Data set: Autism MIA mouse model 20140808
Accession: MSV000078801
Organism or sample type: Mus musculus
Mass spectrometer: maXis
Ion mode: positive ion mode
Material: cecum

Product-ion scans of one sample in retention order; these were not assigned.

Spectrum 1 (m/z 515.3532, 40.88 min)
**over 40%** 512.298,513.339,515.358
**10 to 40%** 79.090,137.091,138.958,169.098,174.086,191.928,194.083,202.129,225.118,269.159,273.174,282.193,287.215,298.011,310.055,385.194,387.226,389.259,434.308,446.359,447.200,451.254,495.369,496.399,508.478,511.810,512.365,512.841,513.370,513.388,513.570,513.827

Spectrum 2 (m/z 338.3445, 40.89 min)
**over 40%** 111.079,163.151,177.156,184.193,213.145,240.144,254.279,265.256,277.228,282.283,296.195,322.318,326.180,336.313,338.345
**10 to 40%** 179.154,179.176,235.239,240.234,278.328,295.220,321.307,336.244,336.280
**up to 10%** 108.870

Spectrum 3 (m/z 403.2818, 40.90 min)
**over 40%** 403.284
**10 to 40%** 130.993,134.999,146.079,166.979,180.945,184.072,197.976,213.070,217.159,221.233,254.252,265.966,274.230,276.140,286.132,291.152,301.299,303.020,303.079,311.942,316.217,331.202,331.956,333.951,337.047,358.236,363.191,369.173,373.184,380.211,387.195,401.214,401.305,401.354,401.385

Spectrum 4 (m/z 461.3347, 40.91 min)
**over 40%** 459.330,461.339
**10 to 40%** 149.091,177.156,188.112,201.113,201.833,202.127,208.064,212.113,216.134,217.170,230.156,244.129,252.135,262.127,288.157,293.103,294.125,298.221,299.163,307.969,325.190,341.350,349.201,368.775,403.339,418.389,421.024,423.157,423.320,426.497,443.353,448.282,459.236,459.295

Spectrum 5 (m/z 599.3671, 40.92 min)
**over 40%** 597.430,599.374
**10 to 40%** 46.032,160.116,164.010,177.172,179.003,204.059,223.091,232.127,265.810,284.261,296.236,299.253,336.310,340.344,341.372,348.288,402.274,458.286,528.284,533.273,534.394,545.367,553.683,556.217,577.563,588.341,595.419,596.384,596.522,596.592,596.904,597.353,597.544,597.603

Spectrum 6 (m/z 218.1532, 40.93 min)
**over 40%** 110.055,119.082,122.056,170.112,173.115,175.093,190.132,218.152
**10 to 40%** 120.885,123.855,160.100,216.133

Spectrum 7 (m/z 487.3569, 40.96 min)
**over 40%** 487.360
**10 to 40%** 92.035,137.161,149.133,151.079,187.043,188.111,189.097,191.169,192.100,193.102,218.149,234.152,243.155,251.167,258.167,265.166,314.200,315.161,319.191,349.211,350.219,357.864,407.114,407.259,415.198,417.271,424.123,428.236,442.379,480.135,484.333,485.157,485.356,485.400,485.414

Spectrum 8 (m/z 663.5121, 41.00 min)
**over 40%** 325.243,661.442,663.510
**10 to 40%** 115.041,180.108,180.154,197.103,209.140,228.102,234.048,241.035,275.152,287.849,300.264,301.243,315.110,321.129,351.206,362.244,377.285,415.246,418.384,421.260,447.284,480.465,494.518,498.186,515.130,542.366,625.387,628.414,660.477,661.176,661.395,661.559,661.882

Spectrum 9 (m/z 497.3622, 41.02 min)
**over 40%** 480.342,484.309,485.296,485.324,494.340,495.334,495.347,497.361
**10 to 40%** 121.068,124.048,163.062,183.093,191.070,195.126,197.159,200.070,202.123,226.952,243.121,255.209,257.158,271.156,289.186,336.918,354.212,357.152,357.186,357.231,361.721,363.846,379.276,425.301,454.351,482.327,495.251,495.280

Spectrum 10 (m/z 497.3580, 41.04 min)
**over 40%** 372.222,495.344,497.362
**10 to 40%** 104.035,145.101,152.996,159.084,163.053,167.074,173.114,215.103,218.119,218.159,220.160,227.187,242.117,244.130,277.268,298.753,312.191,335.140,342.140,361.230,364.863,428.198,430.353,431.306,431.355,466.370,469.362,476.455,481.311,484.326,484.366,494.354,495.234

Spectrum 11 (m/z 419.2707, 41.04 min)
**over 40%** 133.098,135.126,164.925,202.118,226.963,283.189,349.207,349.231,350.208,403.378,404.306,417.320,419.276
**10 to 40%** 149.098,204.093,218.173,241.038,254.166,289.116,333.181,335.154,349.138,350.253,351.214,362.244,374.301,387.357,389.216,398.299,399.180,400.325,403.207,406.227,407.221,416.251,416.292

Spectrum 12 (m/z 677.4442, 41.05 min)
**over 40%** 677.444
**10 to 40%** 152.070,177.135,179.114,179.144,184.073,191.108,191.130,197.084,203.137,233.133,241.072,251.119,258.176,288.150,293.197,305.166,349.206,350.235,352.239,375.231,379.273,393.251,431.764,496.368,498.665,511.828,537.479,538.509,573.498,576.454,673.480,674.421,674.511,675.443,675.504

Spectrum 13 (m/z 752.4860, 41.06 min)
**over 40%** 137.133,146.986,157.124,164.000,184.079,235.861,361.285,459.350,469.251,546.941,573.507,601.269,709.381,711.369,712.349,717.485,748.535,748.971,749.494,749.555,750.383,750.486,750.530,752.483
**10 to 40%** 202.115,364.264,406.740,408.989,465.280,542.528,546.197,711.580,712.487,746.524,749.009,749.646

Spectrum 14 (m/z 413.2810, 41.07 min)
**over 40%** 109.101,122.106,123.098,129.109,129.127,147.061,155.077,185.112,192.105,221.210,234.100,244.067,249.113,277.093,287.810,301.151,311.258,319.336,339.380,349.215,349.250,357.661,365.279,367.246,367.284,385.269,394.337,395.333,398.280,399.177,410.177,410.242,411.179,411.268,411.315,411.347

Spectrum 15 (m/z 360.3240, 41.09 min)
**over 40%** 360.323
**10 to 40%** 85.912,122.105,135.087,158.966,198.098,204.125,217.795,226.978,230.155,268.312,341.287,357.277,358.111,358.183

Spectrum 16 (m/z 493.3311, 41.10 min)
**over 40%** 112.076,493.334
**10 to 40%** 105.074,132.001,146.088,200.107,232.132,232.166,238.246,241.146,255.226,257.170,275.050,289.173,293.153,294.203,299.331,339.255,349.308,381.281,395.284,397.268,401.356,424.236,425.011,431.376,436.338,451.311,451.323,455.105,455.331,459.422,473.374,477.471,491.314,491.378

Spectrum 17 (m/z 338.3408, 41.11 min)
**over 40%** 338.343
**10 to 40%** 68.989,100.074,108.079,123.113,125.134,134.097,140.113,141.162,149.127,156.182,174.046,177.182,192.157,196.208,199.202,199.966,211.236,212.196,213.182,214.214,226.205,227.109,237.243,244.063,255.247,282.286,296.338,303.300,304.308,316.096,321.316,322.317,322.377,336.297,336.323

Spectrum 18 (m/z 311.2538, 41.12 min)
**over 40%** 107.968,143.137,156.827,204.934,209.074,294.183,295.230,309.131,309.239
**10 to 40%** 221.161,252.156,308.293
**up to 10%** 91.028

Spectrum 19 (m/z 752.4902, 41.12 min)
**over 40%** 752.486
**10 to 40%** 146.988,169.105,217.208,233.178,278.195,349.224,350.137,355.343,355.887,361.268,363.277,367.324,375.899,392.293,411.251,425.305,429.313,455.301,469.281,483.450,530.666,563.375,605.571,613.386,614.409,614.548,658.759,683.146,695.986,703.549,710.382,749.523,750.529

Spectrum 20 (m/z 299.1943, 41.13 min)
**over 40%** 282.286,299.193
**10 to 40%** 148.977,190.054,237.136,241.198,257.036,295.274,297.105,297.173,297.243

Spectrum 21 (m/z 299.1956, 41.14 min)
**over 40%** 190.891,213.180,297.246,299.192
**10 to 40%** 158.189,161.096,297.163
**up to 10%** 153.028

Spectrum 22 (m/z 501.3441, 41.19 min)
**over 40%** 501.346
**10 to 40%** 133.093,135.122,161.090,189.111,190.102,202.056,211.122,269.001,342.240,367.323,406.321,439.340,480.001,484.296,499.232,499.332,499.371
**up to 10%** 171.106,187.076,197.914,210.117,214.125,231.165,232.133,235.118,345.256,365.222,367.357,369.074,434.315,435.184,459.305,465.342,469.356,474.255

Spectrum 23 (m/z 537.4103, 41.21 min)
**over 40%** 535.305,535.362,537.405
**10 to 40%** 138.139,141.087,161.135,205.132,251.154,256.260,281.119,323.135,330.259,340.072,343.311,357.311,381.158,397.378,400.668,403.312,403.355,404.350,405.355,414.210,424.258,446.236,451.323,462.390,473.241,481.661,493.335,495.400,501.446,519.301,533.843,534.817,535.862

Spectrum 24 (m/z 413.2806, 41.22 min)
**over 40%** 109.101,128.171,136.125,151.038,155.114,157.019,157.094,183.099,187.073,205.200,215.045,227.008,227.155,252.865,254.179,289.834,302.138,319.329,368.325,370.190,370.772,410.326,410.749,411.295,411.335
**10 to 40%** 188.113,240.175,330.255,344.219,371.155,375.192,410.378

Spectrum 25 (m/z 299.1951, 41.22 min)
**over 40%** 297.233,299.196
**10 to 40%** 71.041,111.079,189.143,233.109,240.147,252.047,255.840,272.285,288.160
**up to 10%** 141.018,226.137

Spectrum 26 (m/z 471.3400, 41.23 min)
**over 40%** 469.326,471.340
**10 to 40%** 139.073,142.938,165.088,185.109,197.112,210.206,216.131,219.930,223.109,242.157,270.237,288.038,330.836,332.176,343.134,364.966,370.285,376.147,378.162,385.030,390.237,407.133,415.282,432.211,433.113,434.343,437.298,449.311,451.360,455.518,457.383,468.311,468.350,469.270

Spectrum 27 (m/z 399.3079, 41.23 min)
**over 40%** 399.307
**10 to 40%** 127.887,129.982,134.015,146.081,165.096,171.110,174.134,182.099,210.134,249.066,250.247,259.199,260.719,263.145,265.278,271.232,275.136,281.252,283.243,296.965,308.720,311.300,312.290,313.120,340.289,379.315,383.206,387.746,396.372,397.165,397.267,397.302
**up to 10%** 194.128,213.162,380.385

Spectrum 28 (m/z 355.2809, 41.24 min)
**over 40%** 338.344,355.278
**10 to 40%** 95.079,109.101,121.923,126.061,136.127,148.974,177.161,201.104,211.210,238.096,254.245,258.131,295.278,296.331,303.293,304.302,313.151,313.324,314.211,315.291,331.302,331.327,337.310,339.342,347.119,353.142,353.230,353.262
**up to 10%** 97.044,107.083,117.052,123.034,339.255,353.192

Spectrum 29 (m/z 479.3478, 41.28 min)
**over 40%** 477.339,479.351
**10 to 40%** 116.044,264.140,355.236,477.383
**up to 10%** 95.093,97.101,124.939,130.049,149.135,161.137,176.073,179.072,188.103,191.106,200.150,217.144,218.153,220.185,261.086,265.172,287.354,300.161,321.091,332.184,358.734,367.326,383.312,391.285,395.736,410.375,435.526,439.156,446.373,476.816

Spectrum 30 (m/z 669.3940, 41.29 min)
**over 40%** 669.401
**10 to 40%** 94.065,132.097,136.009,162.993,178.998,216.143,231.059,232.057,249.173,281.246,290.000,327.220,333.966,404.239,419.211,429.323,435.156,457.282,491.270,497.367,502.899,607.278,635.424,641.443,666.411,666.449,666.489,667.393,667.447,667.525
